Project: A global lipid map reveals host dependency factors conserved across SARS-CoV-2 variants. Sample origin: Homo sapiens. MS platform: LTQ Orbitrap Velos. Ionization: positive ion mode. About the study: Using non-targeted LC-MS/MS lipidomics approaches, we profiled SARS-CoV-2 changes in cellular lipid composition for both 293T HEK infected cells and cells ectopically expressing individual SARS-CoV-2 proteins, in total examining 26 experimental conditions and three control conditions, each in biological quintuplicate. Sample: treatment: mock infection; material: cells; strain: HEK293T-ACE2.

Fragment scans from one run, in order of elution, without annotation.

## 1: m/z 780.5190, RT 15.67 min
mz,intensity
227.2012,100
255.2327,94
184.0742,78
102.0550,57
581.4937,37
507.4557,21
780.5220,12
599.5043,8
525.4664,7
465.4470,7
679.4689,5
306.9644,5
422.0848,5
534.9601,5

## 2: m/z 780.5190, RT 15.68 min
mz,intensity
581.5518,100
255.1831,35
227.1185,30
679.5516,21
507.4830,20
183.9869,12
661.5707,11
762.4615,10
599.6057,7
489.5115,7
580.9417,6
668.5950,5
763.4870,4
624.6318,3

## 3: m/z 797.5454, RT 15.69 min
mz,intensity
624.4643,100
780.4148,17
623.5089,8
311.1420,5
312.2858,5
451.0912,5
704.4092,5
294.2332,4
612.5046,4
779.2927,3
269.3378,3
313.2381,3
367.3805,3
293.1747,2

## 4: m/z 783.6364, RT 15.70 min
mz,intensity
282.2081,100
502.2725,73
765.6133,48
707.5712,21
725.5539,20
300.2897,13
584.5618,6
706.6312,5
766.7148,3
208.2534,3
346.1329,3
500.6833,3
484.0035,3
283.2148,3

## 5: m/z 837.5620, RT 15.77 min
mz,intensity
727.8821,100
819.6267,94
228.2032,87
805.4622,77
623.8181,67
650.5554,62
549.5053,57
723.2161,54
652.6774,51
804.8029,41
638.7039,39
449.3103,35
227.2176,34
801.9835,32

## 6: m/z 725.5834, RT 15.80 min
mz,intensity
183.9413,100
627.6345,36
708.3309,35
420.2451,29
602.1920,27
707.4897,22
346.2674,19
696.7047,18
498.1243,17
662.9948,15
184.9751,14
667.4573,14
435.4730,13
316.1185,13

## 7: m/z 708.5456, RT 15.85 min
mz,intensity
184.0741,100
185.0778,27
186.0786,12

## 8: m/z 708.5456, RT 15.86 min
mz,intensity
184.0081,100
185.0153,35
186.0459,17

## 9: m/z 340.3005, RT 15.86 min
mz,intensity
340.3013,100
257.2677,3
256.2659,1

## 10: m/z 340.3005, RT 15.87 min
mz,intensity
257.3135,100
322.4014,45
265.2056,32
323.1940,21
241.1562,18
95.1243,16
258.2811,12
135.1360,11
305.2107,9
304.3209,8
149.1541,7
266.1275,7
98.1097,6
97.1077,6

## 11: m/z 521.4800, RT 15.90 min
mz,intensity
503.5612,100
354.3668,48
502.5627,42
504.4200,36
401.4017,31
355.2271,18
489.3230,14
353.3212,14
227.2515,13
463.4070,11
400.4873,8
297.2584,8
447.7033,8
402.3932,8

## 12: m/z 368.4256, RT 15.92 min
mz,intensity
199.8847,100
350.3481,15
285.2766,15
284.2644,9
351.3087,7
298.3195,4
286.1731,3
326.2865,3
327.2192,3

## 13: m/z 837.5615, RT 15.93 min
mz,intensity
652.4500,100
267.2014,47
581.3434,24
549.5809,22
819.7178,22
533.2318,20
661.2513,16
818.1850,16
556.4024,15
268.0674,15
534.2736,14
663.6341,12
750.8583,12
805.5408,12

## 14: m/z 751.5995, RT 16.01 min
mz,intensity
308.2765,100
733.6696,38
653.7201,31
692.3952,31
227.2200,20
625.5292,14
255.2905,13
283.2109,10
184.0424,10
256.2248,9
649.5449,7
724.7181,7
228.1995,6
406.3563,6

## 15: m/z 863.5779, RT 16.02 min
mz,intensity
581.4896,100
507.3543,71
845.7557,71
649.6708,68
776.6028,56
609.3725,54
804.9776,54
827.7400,52
855.3680,50
829.0353,49
818.2002,48
756.5944,47
184.0140,46
611.5881,45

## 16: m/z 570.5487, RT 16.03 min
mz,intensity
272.3142,100
225.1671,54
254.2761,23
328.3735,15
496.5827,14
135.0637,10
149.1024,6
121.0934,5
123.0876,5
207.2054,5
137.1014,4
151.1069,4
163.1448,3
371.2918,3

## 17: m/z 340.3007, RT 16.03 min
mz,intensity
340.3011,100
339.2892,12
340.3534,5
340.2077,5
339.3461,2
340.3972,1
340.3347,1
340.3834,1
340.1084,1
339.1950,1

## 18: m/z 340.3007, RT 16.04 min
mz,intensity
265.2470,100
323.3434,84
322.3581,76
247.3118,38
305.3037,29
284.2574,28
298.3677,24
248.2588,22
270.2896,18
135.1486,18
163.1651,17
157.2020,15
121.1258,12
111.1297,11

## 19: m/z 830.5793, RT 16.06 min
mz,intensity
600.6760,100
570.5860,77
599.6514,36
745.4836,35
479.7899,31
798.6704,22
645.6232,22
772.7118,21
227.1661,20
812.8375,19
439.0653,18
343.2141,16
548.1623,15
713.8243,11

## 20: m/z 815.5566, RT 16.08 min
mz,intensity
797.4578,100
757.4961,88
184.0157,84
228.1526,63
572.6739,55
515.4633,52
796.5651,52
505.7767,51
599.4336,47
367.3950,44
598.4576,41
307.1571,41
575.5189,39
529.5025,38

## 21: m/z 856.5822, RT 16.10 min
mz,intensity
599.4938,100
258.0005,37
755.6216,28
600.5647,13
280.1635,5
593.6122,5
595.6912,5
284.0298,5
573.5662,4
572.6699,4
282.9226,4
576.5306,3
183.9285,3
280.9502,3

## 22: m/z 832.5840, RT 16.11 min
mz,intensity
575.5625,100
815.4248,31
731.5214,29
576.6287,27
572.5950,22
647.5847,17
258.1565,16
355.0784,15
413.3160,12
813.8361,11
530.4020,11
570.6983,10
415.1706,10
796.6334,10

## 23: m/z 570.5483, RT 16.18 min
mz,intensity
272.2545,100
225.1404,53
273.2337,34
254.2439,21
328.2779,14
226.1698,14
135.0566,11
496.4841,10
497.5040,9
149.0414,7
121.0179,7
255.2409,7
123.0586,6
329.2957,6

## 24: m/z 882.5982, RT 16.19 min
mz,intensity
625.5726,100
257.9754,29
781.5057,26
626.5909,17
571.5168,11
864.4948,8
727.6927,6
779.1256,4
564.3421,3
513.4134,3
865.8038,3
649.0657,3
566.3526,3
245.2206,2

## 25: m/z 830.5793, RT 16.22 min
mz,intensity
570.5057,100
588.5976,24
772.1273,23
533.5148,14
269.3130,13
523.4249,10
812.9634,10
186.0019,8
346.3807,8
745.3723,7
434.2988,7
291.0710,7
718.3757,6
600.5341,6

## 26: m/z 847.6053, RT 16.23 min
mz,intensity
831.2708,100
763.5229,63
242.0701,62
762.5795,59
790.2809,58
704.4608,49
469.0759,34
663.5060,33
746.6414,32
709.6308,28
523.2091,22
364.4512,21
675.3555,20
608.8697,19

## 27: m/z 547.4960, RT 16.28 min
mz,intensity
530.3987,100
210.1175,89
380.3127,34
227.1101,25
529.2395,21
381.3043,17
487.6911,7
489.4529,7
243.0351,6
299.8266,6
379.2674,6
513.3942,5
442.0699,5
346.3653,4

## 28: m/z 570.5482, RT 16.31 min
mz,intensity
272.2143,100
225.1256,51
254.2080,21
328.2907,13
496.5213,12
135.0519,7
271.2984,6
122.9953,5
149.1349,5
137.0760,5
121.1250,4
207.1103,3
172.1024,3
153.0308,3

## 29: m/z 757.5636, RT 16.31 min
mz,intensity
572.5551,100
184.0735,23
571.5545,17
570.5490,13
273.3018,8
743.8020,7
725.1619,7
391.2884,4
554.7305,4
300.2629,4
346.3319,4
181.8939,4
97.1014,4
225.2236,4

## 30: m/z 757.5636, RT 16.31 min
mz,intensity
572.5641,100
571.6086,19
570.5865,14

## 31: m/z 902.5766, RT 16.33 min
mz,intensity
843.4541,100
277.2993,90
844.3857,82
320.0812,70
283.3404,68
314.7040,51
884.5885,42
815.5834,36
870.5719,35
824.8585,31
483.1060,29
806.4437,28
648.4871,28
857.6145,23

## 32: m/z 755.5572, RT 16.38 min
mz,intensity
571.5525,100
184.0743,20
570.5483,13
185.0778,5
225.2230,5
272.2965,5
95.0856,4
359.3285,4
273.3014,4
360.3283,4
226.2255,4
347.3360,3
299.2588,3
109.1014,3

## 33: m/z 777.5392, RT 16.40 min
mz,intensity
207.9990,100
570.5491,32
120.9665,13
592.5313,11
184.0739,3
110.0215,3
690.5116,2

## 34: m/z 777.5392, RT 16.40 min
mz,intensity
690.4219,100
207.8909,98
570.4801,88
679.4525,37
592.4612,35
535.2233,12
488.1509,9
461.1841,4
706.5118,3
506.1887,2
610.5082,2
184.0558,2
571.5522,2

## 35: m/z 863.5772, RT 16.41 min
mz,intensity
570.6495,100
762.4787,76
294.0178,63
678.5200,54
681.6005,31
803.6797,30
742.5320,24
791.7119,23
293.0045,22
592.6477,20
846.8638,19
805.2305,19
664.6523,17
559.7713,17

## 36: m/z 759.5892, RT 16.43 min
mz,intensity
574.5124,100
572.6566,48
573.6353,29
571.4431,8
662.4664,5
281.9689,5
570.5104,5
742.6561,5
575.3522,4
468.2876,4
505.0103,4
675.4472,4
723.5086,4
716.4336,4

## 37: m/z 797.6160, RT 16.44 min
mz,intensity
570.5396,100
228.0404,54
726.5600,52
708.6404,47
459.3090,37
571.6314,36
707.9730,35
222.0507,31
734.6380,30
710.5005,22
779.7661,22
738.8556,18
680.4514,16
780.5184,12

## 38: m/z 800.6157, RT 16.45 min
mz,intensity
571.6591,100
713.5280,89
570.5200,66
496.3857,66
741.5485,59
627.6064,48
184.0744,41
231.0198,35
712.6219,33
617.6098,17
615.4642,17
783.5953,14
609.6396,14
478.4409,12

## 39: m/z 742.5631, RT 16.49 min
mz,intensity
184.0857,100
570.7074,84
717.1148,37
724.7245,31
514.2119,25
690.2229,23
684.7051,21
666.7258,20
227.1121,20
565.3286,18
578.8638,14
185.1525,13
681.0950,13
660.7084,12

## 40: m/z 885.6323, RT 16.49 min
mz,intensity
570.5469,100
315.9899,86
625.6199,22
571.6083,15
726.6688,11

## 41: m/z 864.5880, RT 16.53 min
mz,intensity
608.5293,100
257.9868,69
295.9485,24
623.2344,22
764.5517,20
607.5821,19
807.2401,14
324.3617,13
833.6102,9
259.0713,9
624.2227,8
225.1503,6
706.3255,6
312.2295,5

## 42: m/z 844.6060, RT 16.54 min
mz,intensity
743.4377,100
812.6259,77
237.9397,63
283.2805,56
311.2913,30
516.3897,29
839.1741,25
813.5097,23
255.1134,23
806.5087,18
708.1891,16
786.4456,16
800.9152,16
760.3451,16

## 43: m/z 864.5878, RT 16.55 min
mz,intensity
607.4687,100
258.0823,57
324.3738,29
608.4576,17
566.3033,12
763.7170,11
281.2217,11
624.3622,9
485.2973,7
763.0101,7
385.3478,6
806.4634,6
571.6365,6
762.2338,6

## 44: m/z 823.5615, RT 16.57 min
mz,intensity
183.9538,100
734.5839,68
638.5858,61
749.1541,57
283.1154,53
637.5357,52
764.7126,52
583.4385,51
203.2130,48
455.2806,45
221.9599,44
227.1461,44
719.5885,42
424.1873,37

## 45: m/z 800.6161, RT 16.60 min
mz,intensity
571.6286,100
570.5886,70
511.1911,15
646.4748,14
741.3158,11
231.0380,9
743.5747,5
772.4111,4
625.7147,4
782.5217,3
255.2152,3
736.3689,3
756.7935,2
601.6601,2

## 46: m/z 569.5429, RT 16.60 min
mz,intensity
272.2109,100
225.2206,85
271.2616,73
254.2973,30
121.0780,25
139.0850,9
495.5983,9
207.1691,9
123.1465,7
541.2920,7
327.2178,6
467.5682,6
227.1817,5
328.4068,5

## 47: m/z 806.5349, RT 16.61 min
mz,intensity
607.5459,100
184.0216,55
533.5179,19
705.5002,17
788.6536,16
687.5877,14
625.5380,11
185.0750,11
515.4737,8
589.6235,7
186.1246,5
606.6681,4
634.5372,4
694.5881,3

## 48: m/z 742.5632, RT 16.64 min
mz,intensity
184.0310,100
683.5356,22
570.5771,20
725.4141,16
615.4095,14
654.0728,13
481.5154,11
601.4987,11
642.9598,10
637.1936,9
482.5347,9
724.6312,8
576.5123,7
252.2761,5

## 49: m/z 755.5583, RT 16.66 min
mz,intensity
570.5496,100
184.0742,68
185.0775,11
272.2984,8
225.2219,8
359.3304,5
95.0859,5
299.2602,5
109.1019,4
346.3356,3
254.2861,2
121.1022,2
135.1177,2

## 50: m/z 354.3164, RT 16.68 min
mz,intensity
354.3167,100
103.0751,1

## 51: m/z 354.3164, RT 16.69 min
mz,intensity
103.0963,100
336.3036,46
175.2034,29
294.2683,23
337.1590,23
318.3420,23
309.3675,19
298.2039,16
290.0399,11
223.1035,9
267.1212,9
238.2090,9
172.0090,7
312.9381,7

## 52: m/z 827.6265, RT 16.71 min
mz,intensity
570.5427,100
768.4895,68
767.6039,43
258.0623,38
571.7064,24
726.5460,23
644.5551,19
809.9593,7
733.5074,5
184.0457,4
569.4345,4
643.3661,4
505.4413,4
783.4797,3

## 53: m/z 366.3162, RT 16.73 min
mz,intensity
366.3169,100
284.2966,2

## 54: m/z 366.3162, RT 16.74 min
mz,intensity
284.2636,100
349.3441,51
331.3186,21
310.2731,18
348.4054,17
279.2151,15
170.1837,9
347.7632,8
306.3123,8
334.2897,8
240.1277,6
256.8711,5
270.2841,5
254.2018,5

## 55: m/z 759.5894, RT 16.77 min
mz,intensity
574.6995,100
618.4660,98
716.5465,84
572.6548,47
573.6074,45
638.4851,42
701.5349,34
723.6164,33
488.2284,27
668.5178,26
281.1508,25
505.0582,25
593.5411,23
705.6341,20

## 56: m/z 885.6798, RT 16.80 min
mz,intensity
625.6812,100
628.4662,52
742.9670,40
583.4501,27
853.2980,20
815.6077,20
538.3577,19
852.1165,19
868.7999,18
283.0819,18
867.7791,17
519.3260,14
762.4893,14
788.3934,14

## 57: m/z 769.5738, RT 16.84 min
mz,intensity
584.6454,100
362.3954,23
255.2688,23
751.6194,22
613.5132,21
671.7563,20
725.6084,19
409.3751,15
607.2935,15
628.5267,14
183.8035,14
730.5724,12
658.6645,12
570.7030,11

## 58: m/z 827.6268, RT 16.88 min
mz,intensity
570.6320,100
258.1011,45
768.6315,32
726.6555,24
571.6282,23
767.6445,12
544.6721,6
644.5838,6
809.6202,4
628.7269,3
723.7066,3
712.1007,3
725.3878,3
271.2443,2

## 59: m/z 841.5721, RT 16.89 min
mz,intensity
476.4407,100
570.9280,97
823.5997,84
451.3313,77
506.4596,72
597.2766,67
805.5840,62
556.5105,59
787.5662,58
738.6713,54
405.3852,52
835.3696,50
766.2806,49
824.3884,47

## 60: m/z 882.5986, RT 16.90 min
mz,intensity
625.4608,100
258.0230,43
781.5836,32
864.2670,11
626.5750,11
727.5422,11
265.9458,8
814.4882,6
511.2276,5
184.0729,5
672.8054,5
607.5128,4
274.2053,4
495.3345,4
